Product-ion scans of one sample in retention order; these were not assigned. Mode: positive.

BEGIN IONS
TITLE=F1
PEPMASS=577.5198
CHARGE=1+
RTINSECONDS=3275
57.0708 37
67.0550 44
69.0707 46
71.0863 43
81.0706 77
83.0862 59
85.1019 29
95.0861 100
97.1018 43
109.1016 59
121.1015 28
123.1172 21
135.1170 26
149.1327 14
END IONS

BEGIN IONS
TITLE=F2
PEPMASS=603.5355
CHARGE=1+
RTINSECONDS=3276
67.0550 49
69.0707 64
81.0706 81
83.0862 68
93.0705 23
95.0861 100
97.1018 50
107.0860 20
109.1016 51
111.1173 17
121.1015 51
123.1172 18
135.1170 52
149.1327 20
END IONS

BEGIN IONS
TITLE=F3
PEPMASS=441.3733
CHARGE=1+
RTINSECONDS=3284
69.0707 61
81.0707 42
83.0863 31
95.0862 52
107.0861 33
109.1017 38
123.1172 40
135.1172 46
149.1328 29
255.2112 60
273.2217 28
287.2374 38
423.3638 37
441.3741 100
END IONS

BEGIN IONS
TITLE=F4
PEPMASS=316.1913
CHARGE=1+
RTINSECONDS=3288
70.0659 4
116.0709 5
119.0859 53
120.0893 4
131.0858 20
145.1013 6
172.0885 5
173.0964 16
173.1327 100
174.1360 11
183.1169 3
201.1276 76
202.1309 10
316.1910 2
END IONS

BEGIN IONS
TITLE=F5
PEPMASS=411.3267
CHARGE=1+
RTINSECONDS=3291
57.0708 8
69.0707 77
83.0862 26
95.0862 8
109.1017 17
173.0963 8
191.1068 18
245.1538 8
269.1902 9
285.1851 13
287.2007 18
315.2319 11
341.2474 10
411.3265 100
END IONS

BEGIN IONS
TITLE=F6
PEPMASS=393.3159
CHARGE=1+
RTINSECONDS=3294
69.0707 100
83.0862 30
157.1014 19
175.1119 10
195.1171 10
209.1327 14
223.1484 16
235.1484 11
249.1640 77
250.1718 37
251.1797 42
267.1745 12
375.3047 89
376.3079 20
END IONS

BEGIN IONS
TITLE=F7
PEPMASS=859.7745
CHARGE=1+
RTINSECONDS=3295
67.0551 35
69.0707 31
71.0864 24
81.0706 67
83.0863 54
95.0861 100
97.1018 36
109.1017 38
121.1017 28
123.1172 25
135.1170 39
265.2528 24
577.5184 36
603.5367 24
END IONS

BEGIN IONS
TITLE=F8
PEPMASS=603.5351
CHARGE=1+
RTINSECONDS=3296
55.0551 24
67.0550 60
69.0707 62
81.0706 92
83.0862 74
93.0705 28
95.0861 100
97.1018 53
107.0859 22
109.1016 61
111.1173 20
121.1015 57
135.1170 58
149.1327 23
END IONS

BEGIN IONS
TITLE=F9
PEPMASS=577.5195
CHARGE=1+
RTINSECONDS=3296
57.0708 41
67.0550 44
69.0707 45
71.0863 41
81.0706 71
83.0862 59
85.1018 30
93.0705 14
95.0861 100
97.1018 40
109.1016 55
121.1015 23
123.1171 20
135.1171 28
END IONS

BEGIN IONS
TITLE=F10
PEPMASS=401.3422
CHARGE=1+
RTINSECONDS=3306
59.0613 33
69.0707 45
81.0707 60
83.0863 45
95.0862 74
97.1018 48
107.0863 29
109.1017 53
121.1017 33
123.1172 26
133.1014 28
135.1170 36
247.1695 34
401.3422 100
END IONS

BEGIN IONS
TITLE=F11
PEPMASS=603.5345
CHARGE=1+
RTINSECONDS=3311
55.0551 22
67.0551 50
69.0707 64
81.0706 76
83.0863 55
93.0705 23
95.0862 100
96.0895 26
97.1018 52
107.0861 19
109.1017 43
121.1016 46
135.1170 47
149.1326 21
END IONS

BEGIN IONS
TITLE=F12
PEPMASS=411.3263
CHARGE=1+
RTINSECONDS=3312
69.0707 100
81.0706 14
83.0862 30
93.0704 18
95.0861 17
109.1016 17
117.0703 17
135.0806 61
173.0963 18
175.1119 13
189.1640 17
191.1069 40
393.3158 22
411.3264 77
END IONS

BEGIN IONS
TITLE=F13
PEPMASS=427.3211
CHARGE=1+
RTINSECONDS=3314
69.0707 100
81.0706 28
83.0863 35
95.0862 15
109.0653 14
267.1747 15
285.1853 16
327.2683 16
363.3051 15
367.2996 15
391.2998 26
409.3111 66
410.3144 18
427.3221 70
END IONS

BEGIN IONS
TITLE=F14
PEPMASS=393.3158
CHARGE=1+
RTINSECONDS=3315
57.0708 10
69.0707 100
83.0863 30
95.0862 9
155.0857 9
157.1015 12
209.1328 9
223.1485 11
249.1642 36
250.1719 15
251.1798 44
267.1748 9
375.3049 38
376.3082 9
END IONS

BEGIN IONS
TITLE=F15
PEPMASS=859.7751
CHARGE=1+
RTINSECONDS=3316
67.0551 42
69.0707 47
71.0863 25
81.0706 76
83.0862 56
95.0862 100
97.1018 47
109.1017 60
121.1015 37
123.1172 26
135.1170 39
265.2528 28
577.5196 39
603.5350 21
END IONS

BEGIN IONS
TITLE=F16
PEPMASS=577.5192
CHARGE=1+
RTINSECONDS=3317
57.0708 46
67.0551 43
69.0707 47
71.0863 41
81.0706 74
83.0863 61
85.1019 28
95.0862 100
97.1018 41
109.1017 55
121.1016 25
123.1173 23
135.1170 22
265.2527 15
END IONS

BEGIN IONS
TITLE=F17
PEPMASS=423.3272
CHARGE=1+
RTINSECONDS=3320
69.0707 100
81.0706 40
83.0863 88
95.0861 47
109.1017 42
121.1016 26
123.1172 30
149.0236 19
173.0966 58
239.1434 23
247.1485 20
393.3156 84
394.3193 26
423.3263 22
END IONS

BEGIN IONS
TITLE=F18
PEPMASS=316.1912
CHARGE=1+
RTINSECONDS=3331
70.0659 3
116.0710 4
119.0859 55
120.0892 5
131.0858 19
145.1014 5
172.0885 4
173.0964 18
173.1328 100
174.1361 10
183.1174 3
201.1276 81
202.1310 9
316.1921 3
END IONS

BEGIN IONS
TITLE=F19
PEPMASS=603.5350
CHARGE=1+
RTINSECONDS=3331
55.0552 22
67.0551 54
69.0707 68
81.0706 88
83.0862 68
93.0705 25
95.0862 100
97.1018 54
107.0861 22
109.1017 61
121.1016 58
123.1172 20
135.1171 53
149.1328 26
END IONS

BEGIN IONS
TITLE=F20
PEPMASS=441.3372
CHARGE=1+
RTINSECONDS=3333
55.0551 7
57.0708 8
69.0707 100
81.0706 37
83.0862 63
95.0861 11
97.1017 8
109.1018 9
123.1172 8
149.1326 8
249.1638 7
315.2318 10
389.3206 31
390.3240 9
END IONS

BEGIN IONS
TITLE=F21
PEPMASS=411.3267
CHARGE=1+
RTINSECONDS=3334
69.0707 100
81.0706 19
83.0862 38
95.0861 17
107.0860 17
109.1017 14
121.1015 11
173.0964 21
175.1120 19
191.1069 23
267.1748 11
269.1905 19
393.3156 26
411.3265 88
END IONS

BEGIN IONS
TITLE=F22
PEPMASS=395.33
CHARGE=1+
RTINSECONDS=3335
57.0708 9
69.0707 100
81.0706 7
83.0862 33
157.1015 7
199.1484 10
211.1483 14
213.1640 7
251.1797 15
253.1954 12
269.1902 7
293.2266 8
377.3206 15
395.3314 7
END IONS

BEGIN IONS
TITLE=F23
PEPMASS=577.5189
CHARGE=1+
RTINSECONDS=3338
57.0708 41
67.0550 42
69.0707 36
71.0863 31
81.0706 55
83.0862 48
85.1018 28
95.0861 100
97.1018 34
109.1017 47
121.1016 28
123.1173 21
135.1171 23
149.1327 13
END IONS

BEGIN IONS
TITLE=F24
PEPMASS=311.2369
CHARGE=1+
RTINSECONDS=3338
95.0863 2
107.0861 2
114.0708 2
161.1327 3
185.1328 5
199.1483 2
201.1278 2
237.1639 6
251.1801 11
253.1953 2
275.1801 2
293.2267 49
294.2302 6
311.2372 100
END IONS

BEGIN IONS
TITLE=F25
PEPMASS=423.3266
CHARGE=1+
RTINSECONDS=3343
69.0707 100
81.0706 39
83.0862 68
97.1018 17
109.1016 27
211.1483 21
239.1434 24
247.1484 40
265.1590 44
275.1797 21
279.1750 15
387.3050 20
405.3162 19
423.3263 15
END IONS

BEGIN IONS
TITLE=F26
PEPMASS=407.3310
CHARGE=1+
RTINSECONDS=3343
57.0708 6
69.0707 100
81.0706 9
83.0862 69
97.1018 6
157.1015 6
209.1325 6
223.1484 7
249.1641 17
250.1718 5
251.1798 8
291.2111 6
389.3206 41
390.3239 8
END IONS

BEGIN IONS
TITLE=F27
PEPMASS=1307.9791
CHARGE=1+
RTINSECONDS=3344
95.0862 3
265.2533 2
377.3201 5
378.3239 5
379.3269 3
433.3086 3
451.3197 100
452.3230 16
577.5202 6
578.5244 10
579.5253 5
603.5355 3
604.5386 4
END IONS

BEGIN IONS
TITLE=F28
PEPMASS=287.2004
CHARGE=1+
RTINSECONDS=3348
69.0707 13
111.1172 13
133.1014 15
145.1012 16
159.1170 19
175.1120 16
201.1641 15
211.1482 35
241.1952 48
251.1795 46
259.2061 20
269.1903 100
270.1936 19
287.2005 74
END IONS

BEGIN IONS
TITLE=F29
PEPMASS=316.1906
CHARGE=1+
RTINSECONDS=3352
116.0710 4
119.0859 54
120.0893 4
131.0858 17
145.1013 6
159.0807 2
172.0887 4
173.0964 16
173.1327 100
174.1361 10
183.1171 3
201.1276 79
202.1310 9
316.1898 2
END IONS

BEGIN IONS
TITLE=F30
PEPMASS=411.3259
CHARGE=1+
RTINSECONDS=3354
69.0707 100
81.0706 20
83.0862 35
95.0861 19
107.0860 19
109.1016 15
121.1015 12
173.0963 19
175.1120 22
191.1068 17
251.1797 12
269.1902 19
393.3155 31
411.3264 44
END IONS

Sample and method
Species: Aspergillus aculeatus
Acquired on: Q Exactive
Data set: FAC-MS A terreus
Keywords: FAC-MS
Accession: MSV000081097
